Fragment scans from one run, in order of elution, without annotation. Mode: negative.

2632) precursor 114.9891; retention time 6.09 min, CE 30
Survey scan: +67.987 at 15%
mass/charge | Rel. Int. (%)
56.612 | 100
57.881 | 81
62.093 | 94
100.555 | 94

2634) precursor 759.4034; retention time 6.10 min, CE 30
mass/charge | Rel. Int. (%)
85.097 | 4
112.985 | 100
161.872 | 4
180.972 | 23
208.920 | 15
248.960 | 28
303.357 | 7
316.948 | 22
384.936 | 15
452.924 | 10
458.037 | 5
520.906 | 5

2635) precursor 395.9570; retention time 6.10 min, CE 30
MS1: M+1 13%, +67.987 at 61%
mass/charge | Rel. Int. (%)
112.985 | 16
124.007 | 100
191.994 | 54
269.243 | 8
317.782 | 8

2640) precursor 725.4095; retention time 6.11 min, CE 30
mass/charge | Rel. Int. (%)
60.912 | 2
112.985 | 100
180.973 | 19
182.044 | 5
196.925 | 2
248.960 | 58
248.990 | 3
250.031 | 2
303.345 | 3
316.948 | 44
318.020 | 2
384.935 | 13
386.005 | 2
452.925 | 4

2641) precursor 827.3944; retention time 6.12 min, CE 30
mass/charge | Rel. Int. (%)
112.985 | 100
180.973 | 20
223.242 | 5
248.960 | 31
302.973 | 4
316.948 | 23
384.935 | 14
520.912 | 7

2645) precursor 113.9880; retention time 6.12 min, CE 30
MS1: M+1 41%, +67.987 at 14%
mass/charge | Rel. Int. (%)
51.305 | 84
52.830 | 100
62.407 | 93
79.121 | 76

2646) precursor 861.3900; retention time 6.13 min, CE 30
mass/charge | Rel. Int. (%)
112.985 | 100
180.973 | 20
182.044 | 6
248.960 | 37
303.340 | 4
316.947 | 39
318.018 | 4
384.936 | 18
386.005 | 4
402.405 | 3
452.923 | 12
453.992 | 4
520.912 | 4
539.671 | 3
845.354 | 3

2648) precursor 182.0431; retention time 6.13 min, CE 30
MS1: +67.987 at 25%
mass/charge | Rel. Int. (%)
71.533 | 2
86.606 | 3
112.985 | 3
113.988 | 3
114.055 | 100
120.642 | 3

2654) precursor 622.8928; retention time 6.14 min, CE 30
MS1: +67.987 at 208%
mass/charge | Rel. Int. (%)
112.985 | 58
194.096 | 48
222.139 | 46
303.346 | 100
313.276 | 48
434.131 | 50

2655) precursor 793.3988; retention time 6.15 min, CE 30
mass/charge | Rel. Int. (%)
109.090 | 2
112.985 | 100
114.055 | 2
180.973 | 16
182.044 | 2
248.960 | 42
301.260 | 2
316.948 | 35
318.017 | 3
384.935 | 15
386.007 | 3
452.923 | 5
520.924 | 3
787.138 | 2

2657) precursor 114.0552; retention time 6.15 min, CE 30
mass/charge | Rel. Int. (%)
58.599 | 6
60.983 | 6
64.967 | 5
75.594 | 6
94.453 | 7
97.644 | 6
114.055 | 100

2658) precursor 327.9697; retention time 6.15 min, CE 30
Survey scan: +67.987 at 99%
mass/charge | Rel. Int. (%)
118.015 | 5
124.007 | 100
191.994 | 18
303.348 | 10

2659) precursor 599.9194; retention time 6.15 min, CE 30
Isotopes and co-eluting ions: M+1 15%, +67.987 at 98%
mass/charge | Rel. Int. (%)
57.029 | 20
112.984 | 44
124.007 | 100
164.126 | 22
171.802 | 25
181.858 | 26
191.995 | 95
213.041 | 21
327.971 | 46
578.428 | 26

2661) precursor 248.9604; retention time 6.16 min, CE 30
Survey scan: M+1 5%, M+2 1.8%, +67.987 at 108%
mass/charge | Rel. Int. (%)
112.985 | 100
180.973 | 1

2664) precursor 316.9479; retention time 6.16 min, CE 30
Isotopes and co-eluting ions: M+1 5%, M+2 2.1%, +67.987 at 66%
mass/charge | Rel. Int. (%)
112.985 | 100
180.973 | 6
209.854 | 1

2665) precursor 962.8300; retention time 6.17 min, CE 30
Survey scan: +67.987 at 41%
mass/charge | Rel. Int. (%)
108.000 | 6
112.985 | 100
180.972 | 20
200.952 | 7
248.961 | 35
303.341 | 8
316.948 | 22
384.935 | 14
428.249 | 7
520.912 | 9
588.898 | 16
649.147 | 7

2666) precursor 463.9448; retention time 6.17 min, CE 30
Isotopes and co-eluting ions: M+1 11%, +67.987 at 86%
mass/charge | Rel. Int. (%)
50.008 | 14
72.877 | 14
112.985 | 25
120.955 | 16
124.007 | 100
191.995 | 77

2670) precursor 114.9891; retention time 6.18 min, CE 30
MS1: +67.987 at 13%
mass/charge | Rel. Int. (%)
83.335 | 100

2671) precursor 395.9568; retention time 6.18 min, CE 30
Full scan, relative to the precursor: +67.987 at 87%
mass/charge | Rel. Int. (%)
112.985 | 18
124.007 | 100
191.994 | 64
213.237 | 12
230.851 | 8
308.865 | 9

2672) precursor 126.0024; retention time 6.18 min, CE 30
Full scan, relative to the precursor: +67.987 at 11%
mass/charge | Rel. Int. (%)
81.953 | 100
81.961 | 23
90.069 | 9
126.002 | 97

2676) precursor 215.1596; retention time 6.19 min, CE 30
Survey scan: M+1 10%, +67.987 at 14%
mass/charge | Rel. Int. (%)
59.013 | 39
82.998 | 19
131.908 | 20
152.119 | 100
194.987 | 33
205.835 | 21
208.007 | 86
209.907 | 24

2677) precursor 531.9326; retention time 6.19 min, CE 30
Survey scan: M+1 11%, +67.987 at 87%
mass/charge | Rel. Int. (%)
112.985 | 36
124.007 | 100
191.994 | 99
259.982 | 23
290.837 | 13
303.350 | 24
327.970 | 13

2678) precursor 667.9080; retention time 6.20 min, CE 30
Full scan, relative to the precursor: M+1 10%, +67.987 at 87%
mass/charge | Rel. Int. (%)
50.982 | 11
65.005 | 13
78.919 | 15
112.985 | 63
124.007 | 100
148.839 | 13
180.972 | 12
191.994 | 96
230.995 | 15
248.961 | 30
259.982 | 28
286.101 | 12
303.348 | 28
327.968 | 72
395.958 | 18
510.200 | 13
586.887 | 14

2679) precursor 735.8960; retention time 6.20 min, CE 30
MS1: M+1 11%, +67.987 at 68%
mass/charge | Rel. Int. (%)
56.977 | 17
112.985 | 82
119.126 | 21
124.007 | 78
140.893 | 21
159.129 | 18
191.995 | 100
248.960 | 29
327.970 | 71
395.957 | 32
452.974 | 21
504.178 | 18

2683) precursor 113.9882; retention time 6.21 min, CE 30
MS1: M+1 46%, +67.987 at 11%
mass/charge | Rel. Int. (%)
51.497 | 84
54.167 | 75
79.140 | 89
80.225 | 100
93.340 | 81

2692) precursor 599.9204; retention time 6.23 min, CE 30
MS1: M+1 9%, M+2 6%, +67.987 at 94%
mass/charge | Rel. Int. (%)
85.019 | 11
90.066 | 10
112.985 | 48
124.007 | 100
191.994 | 99
259.983 | 22
327.969 | 48
374.217 | 12

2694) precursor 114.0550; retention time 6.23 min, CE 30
mass/charge | Rel. Int. (%)
74.741 | 12
81.269 | 13
114.055 | 100

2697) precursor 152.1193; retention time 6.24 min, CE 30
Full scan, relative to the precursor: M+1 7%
mass/charge | Rel. Int. (%)
59.014 | 100
78.959 | 7
114.136 | 5
152.119 | 10

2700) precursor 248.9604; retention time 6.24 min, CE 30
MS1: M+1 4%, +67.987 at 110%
mass/charge | Rel. Int. (%)
54.025 | 3
60.001 | 3
112.985 | 100
135.162 | 3
228.989 | 8

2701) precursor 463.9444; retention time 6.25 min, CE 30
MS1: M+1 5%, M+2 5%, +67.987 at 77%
mass/charge | Rel. Int. (%)
112.985 | 38
124.007 | 100
191.995 | 87
259.985 | 20

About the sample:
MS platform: Thermo Q Exactive HF hybrid Orbitrap
Study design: HEK293T cells transfected with GFP or SCCPDH-Myc were treated with DMSO or the CF corrector VX-445 to probe the off-target SCCPDH. Untargeted metabolomics tests whether SCCPDH overexpression alters amino acid metabolism and whether VX-445 gives opposite changes.
Sample: run type: pooled QC; chromatography: HILIC; XBridge BEH Amide (100 x 2.1mm,2.5um); material: HEK cells
Project: Photoaffinity ligand of Cystic Fibrosis corrector VX-445 identifies SCCPDH as an off-target
Accession: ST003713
